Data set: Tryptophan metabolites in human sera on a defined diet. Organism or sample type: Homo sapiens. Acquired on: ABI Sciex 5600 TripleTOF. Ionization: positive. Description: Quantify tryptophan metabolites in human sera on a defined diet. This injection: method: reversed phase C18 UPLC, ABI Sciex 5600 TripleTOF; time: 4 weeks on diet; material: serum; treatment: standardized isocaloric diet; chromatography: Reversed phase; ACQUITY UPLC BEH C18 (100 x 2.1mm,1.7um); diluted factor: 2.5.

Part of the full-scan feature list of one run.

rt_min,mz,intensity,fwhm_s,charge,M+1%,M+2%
7.25,279.187,1.7e2,18,-,-,-
7.25,225.982,1.6e2,23,-,-,-
7.25,221.175,1.6e2,11,-,-,-
7.25,145.061,1.5e2,32,-,-,-
7.25,367.342,1.4e2,18,-,-,-
7.25,120.090,1.3e2,14,-,-,-
7.25,86.067,1.1e2,11,-,-,-
7.25,139.999,1.1e2,46,-,-,-
7.25,112.086,1.1e2,37,-,-,-
7.25,136.124,8.4e1,57,-,-,-
7.25,144.996,6.5e1,16,-,-,-
7.25,137.144,6.3e1,23,-,-,-
7.25,100.940,5.4e1,18,-,-,-
7.25,188.073,5.0e1,18,-,-,-
7.29,218.133,9.3e1,18,-,-,-
7.29,74.065,7.3e1,44,-,-,-
7.29,171.099,7.0e1,14,-,-,-
7.29,64.002,6.4e1,28,-,-,-
7.29,82.019,4.8e1,14,-,-,-
7.32,128.082,9.8e1,67,-,-,-
7.36,253.170,5.4e2,18,-,-,-
7.40,269.164,6.8e2,16,-,-,-
7.40,109.109,5.5e2,16,-,-,-
7.40,353.356,2.8e2,18,-,-,-
7.40,138.000,1.7e2,18,-,-,-
7.40,116.984,1.7e2,23,-,-,-
7.40,172.011,1.5e2,25,-,-,-
7.40,206.107,1.5e2,23,-,-,-
7.40,201.133,1.5e2,28,-,-,-
7.40,355.150,1.2e2,14,-,-,-
7.40,132.113,6.1e1,62,-,-,-
7.44,135.091,6.4e2,14,-,-,-
7.44,143.119,6.3e2,14,-,-,-
7.44,335.163,6.0e2,18,-,-,-
7.44,111.089,5.1e2,14,-,-,-
7.44,155.120,4.9e2,9,-,-,-
7.44,253.131,4.0e2,14,-,-,-
7.44,53.017,3.0e2,124,-,-,-
7.44,93.076,2.4e2,14,-,-,-
7.44,230.124,2.0e2,14,-,-,-
7.44,137.108,1.9e2,28,-,-,-
7.44,141.104,1.8e2,11,-,-,-
7.44,127.050,1.4e2,41,-,-,-
7.48,139.124,6.0e2,9,-,-,-
7.48,391.332,5.3e2,23,-,-,-
7.48,236.962,5.2e2,9,-,-,-
7.48,277.132,5.2e2,14,-,-,-
7.48,241.277,4.5e2,12,-,-,-
7.48,317.229,4.2e2,23,-,-,-
7.48,143.971,3.9e2,16,-,-,-
7.48,126.971,2.9e2,18,-,-,-
7.48,383.339,2.9e2,21,-,-,-
7.48,172.996,2.8e2,23,-,-,-
7.48,371.142,2.5e2,18,-,-,-
7.48,220.203,2.4e2,18,-,-,-
7.48,372.139,2.4e2,21,-,-,-
7.48,138.989,2.4e2,18,-,-,-
7.48,91.061,2.4e2,28,-,-,-
7.48,251.152,2.1e2,14,-,-,-
7.48,221.136,2.1e2,16,-,-,-
7.48,200.093,2.0e2,23,-,-,-
7.48,199.152,2.0e2,23,-,-,-
7.48,132.078,1.9e2,14,-,-,-
7.48,130.096,1.9e2,14,-,-,-
7.48,149.074,1.9e2,14,-,-,-
7.48,180.126,1.9e2,14,-,-,-
7.48,289.193,1.8e2,16,-,-,-
7.48,158.017,1.7e2,14,-,-,-
7.48,175.055,1.7e2,23,-,-,-
7.48,140.083,1.7e2,37,-,-,-
7.48,295.244,1.6e2,14,-,-,-
7.48,182.978,1.6e2,14,-,-,-
7.48,181.102,1.6e2,21,-,-,-
7.48,157.136,1.4e2,23,-,-,-
7.48,121.075,1.4e2,14,-,-,-
7.48,113.115,1.3e2,7,-,-,-
7.48,436.311,1.3e2,11,-,-,-
7.48,171.014,1.2e2,51,-,-,-
7.48,85.034,9.9e1,21,-,-,-
7.48,98.067,9.1e1,30,-,-,-
7.48,91.512,8.8e1,57,-,-,-
7.48,81.943,7.0e1,25,-,-,-
7.48,233.104,4.7e1,32,-,-,-
7.51,83.055,5.7e2,9,-,-,-
7.51,278.225,5.2e2,12,-,-,-
7.51,179.124,2.7e2,21,-,-,-
7.51,167.122,1.2e2,62,-,-,-
7.55,217.127,5.8e2,46,-,-,-
7.55,413.319,2.5e2,14,-,-,-
7.55,175.992,2.3e2,14,-,-,-
7.55,155.095,1.6e2,32,-,-,-
7.59,252.184,2.6e2,23,-,-,-
7.59,151.125,2.6e2,30,-,-,-
7.59,133.112,2.2e2,18,-,-,-
7.59,302.173,1.1e2,32,-,-,-
7.59,158.133,7.5e1,34,-,-,-
7.63,123.127,2.2e2,14,-,-,-
7.63,243.149,1.7e2,9,-,-,-
7.63,368.280,1.2e2,28,-,-,-
7.63,218.105,1.1e2,14,-,-,-
